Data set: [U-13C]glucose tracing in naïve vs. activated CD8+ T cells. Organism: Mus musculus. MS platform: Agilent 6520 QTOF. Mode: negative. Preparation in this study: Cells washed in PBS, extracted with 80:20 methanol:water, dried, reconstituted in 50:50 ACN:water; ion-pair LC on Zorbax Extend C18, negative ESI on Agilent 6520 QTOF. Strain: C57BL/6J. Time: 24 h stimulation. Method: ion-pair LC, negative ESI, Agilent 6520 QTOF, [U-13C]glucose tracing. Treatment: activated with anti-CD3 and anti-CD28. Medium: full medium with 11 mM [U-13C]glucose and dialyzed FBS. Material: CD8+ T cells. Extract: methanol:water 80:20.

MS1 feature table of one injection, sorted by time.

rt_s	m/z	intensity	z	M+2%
199	305.012	1.5e3	-	-
199	353.020	1.2e3	-	-
199	267.114	2.0e3	-	-
199	295.003	1.8e3	-	-
199	469.020	1.3e3	-	-
199	449.017	1.2e3	-	-
199	330.082	4.0e3	-	-
199	345.132	3.6e3	1	-
199	180.992	1.7e3	-	-
199	321.007	1.5e3	-	-
199	281.000	1.4e3	-	-
199	363.010	1.2e3	-	-
199	441.008	1.3e3	-	-
200	360.183	4.5e3	-	-
200	194.104	2.1e3	-	-
200	317.002	1.3e3	-	-
200	311.002	1.2e3	-	-
200	395.013	1.2e3	-	-
200	281.003	1.3e3	-	-
200	277.142	1.4e3	-	-
200	415.020	1.2e3	-	-
201	289.008	1.7e3	-	-
201	433.014	1.4e3	-	-
201	421.016	1.3e3	-	-
201	345.002	1.3e3	-	-
201	337.010	1.5e3	-	-
201	301.008	1.4e3	-	-
201	335.009	1.2e3	-	-
201	299.006	1.3e3	-	-
202	453.011	1.6e3	-	-
202	347.004	1.3e3	-	-
202	369.011	1.3e3	-	-
202	419.017	1.6e3	-	-
202	328.997	1.6e3	-	-
202	278.992	1.3e3	-	-
202	117.010	1.3e3	-	-
202	379.001	1.7e3	-	-
202	213.002	1.2e3	-	-
203	395.006	1.3e3	-	-
203	295.008	1.8e3	-	-
203	278.998	1.3e3	-	-
203	186.001	1.3e3	-	-
203	218.996	1.9e3	-	-
203	218.993	1.9e3	-	-
203	403.020	1.2e3	-	-
204	223.013	1.4e3	-	-
204	435.020	1.4e3	-	-
204	383.017	1.3e3	-	-
204	365.019	1.3e3	-	-
204	343.010	2.4e3	-	-
204	333.017	1.8e3	-	-
204	301.015	1.6e3	-	-
204	329.003	1.5e3	-	-
204	411.015	1.3e3	-	-
205	391.006	2.1e3	-	-
205	441.012	1.6e3	-	-
205	281.005	1.6e3	-	-
205	278.994	1.5e3	-	-
205	251.005	1.4e3	-	-
205	437.016	1.8e3	-	-
205	377.008	1.5e3	-	-
205	489.022	1.3e3	-	-
205	415.014	1.2e3	-	-
205	361.008	2.4e3	-	-
205	321.012	1.8e3	-	-
205	263.001	1.7e3	-	-
205	413.015	1.5e3	-	-
205	427.014	1.2e3	-	-
205	269.001	2.0e3	-	-
205	247.003	1.7e3	-	-
206	357.004	2.2e3	-	-
206	367.010	1.5e3	-	-
206	239.001	1.5e3	-	-
206	212.997	1.3e3	-	-
206	231.001	1.5e3	-	-
206	299.008	1.5e3	-	-
206	103.002	1.3e3	-	-
206	471.018	1.5e3	-	-
206	429.017	1.5e3	-	-
206	267.006	1.7e3	-	-
207	257.005	1.8e3	-	-
207	305.008	1.7e3	-	-
207	463.020	1.4e3	-	-
207	161.046	1.3e3	-	-
207	305.013	2.2e3	-	-
207	467.016	1.6e3	-	-
207	223.009	1.4e3	-	-
207	375.009	2.2e3	-	-
207	325.005	2.2e3	-	-
207	180.992	2.7e3	-	-
207	273.017	1.9e3	-	-
207	453.017	1.5e3	-	-
207	403.018	1.5e3	-	-
207	339.009	2.6e3	-	-
207	371.013	1.7e3	-	-
207	212.992	1.6e3	-	-
207	223.013	1.6e3	-	-
207	459.019	1.4e3	-	-
207	315.012	1.4e3	-	-
208	457.016	1.6e3	-	-
208	393.007	2.0e3	-	-
208	389.010	1.8e3	-	-
208	168.995	1.6e3	-	-
208	397.011	1.7e3	-	-
208	373.010	2.6e3	-	-
208	230.997	1.9e3	-	-
208	491.023	1.4e3	-	-
208	210.995	1.2e3	-	-
208	293.000	1.2e3	-	-
209	225.002	2.0e3	-	-
209	403.013	1.6e3	-	-
209	487.026	1.5e3	-	-
209	479.023	1.4e3	-	-
209	369.010	2.2e3	-	-
209	347.009	1.7e3	-	-
209	427.026	1.4e3	-	-
209	261.002	1.3e3	-	-
209	244.994	4.5e3	-	-
209	367.010	1.9e3	-	-
209	276.999	3.8e3	-	-
209	323.013	2.8e3	1	-
209	379.007	2.0e3	-	-
209	423.010	1.9e3	-	-
209	257.003	1.9e3	-	-
209	439.017	1.7e3	-	-
209	457.022	1.6e3	-	-
209	236.998	1.6e3	-	-
209	98.939	1.2e3	-	-
210	101.933	2.6e3	-	-
210	377.010	1.7e3	-	-
210	415.021	1.6e3	-	-
210	411.009	1.5e3	-	-
210	175.004	1.4e3	-	-
210	581.011	1.3e3	-	-
210	130.993	4.8e3	-	-
210	351.012	2.4e3	-	-
210	327.004	2.4e3	-	-
210	168.993	2.2e3	-	-
210	303.007	1.7e3	-	-
210	445.017	1.7e3	-	-
210	533.023	1.4e3	-	-
210	191.008	1.3e3	-	-
210	319.008	2.9e3	-	-
210	331.012	2.2e3	-	-
210	433.019	1.9e3	1	-
210	247.002	1.8e3	-	-
210	207.005	1.5e3	-	-
210	309.004	3.3e3	-	-
210	192.997	2.3e3	-	-
210	305.013	2.1e3	-	-
210	278.999	1.7e3	-	-
210	315.004	1.6e3	-	-
210	271.010	1.3e3	-	-
210	547.028	1.3e3	-	-
210	581.001	1.2e3	-	-
211	218.995	2.3e3	-	-
211	321.012	1.9e3	-	-
211	469.022	1.8e3	-	-
211	473.015	1.7e3	-	-
211	212.996	1.7e3	-	-
211	505.023	1.7e3	-	-
211	421.016	1.7e3	-	-
211	489.020	1.6e3	-	-
211	501.025	1.6e3	-	-
211	551.029	1.5e3	-	-
211	210.999	1.4e3	-	-
211	159.011	1.2e3	-	-
211	103.029	2.4e3	-	-
211	307.006	2.3e3	-	-
211	391.010	2.2e3	-	-
211	295.009	2.2e3	-	-
211	337.013	2.0e3	-	-
211	303.004	1.9e3	-	-
211	415.016	1.8e3	-	-
211	481.013	1.8e3	-	-
211	347.006	1.6e3	-	-
211	311.008	1.6e3	-	-
211	241.008	3.0e3	-	-
211	273.014	2.4e3	-	-
211	289.010	2.2e3	-	-
211	423.016	2.0e3	-	-
211	395.017	1.9e3	-	-
211	223.010	1.7e3	-	-
211	237.002	1.6e3	-	-
211	497.024	1.3e3	-	-
211	259.005	3.9e3	-	-
211	265.002	2.4e3	-	-
211	403.013	1.6e3	-	-
211	491.018	1.6e3	-	-
211	467.015	1.5e3	-	-
211	509.024	1.2e3	-	-
212	177.000	4.0e3	-	-
212	359.008	2.4e3	-	-
212	144.041	2.2e3	-	-
212	437.020	2.1e3	-	-
212	315.008	1.8e3	-	-
212	261.007	1.2e3	-	-
212	455.017	2.0e3	-	-
212	347.009	1.8e3	-	-
212	139.003	1.6e3	-	-
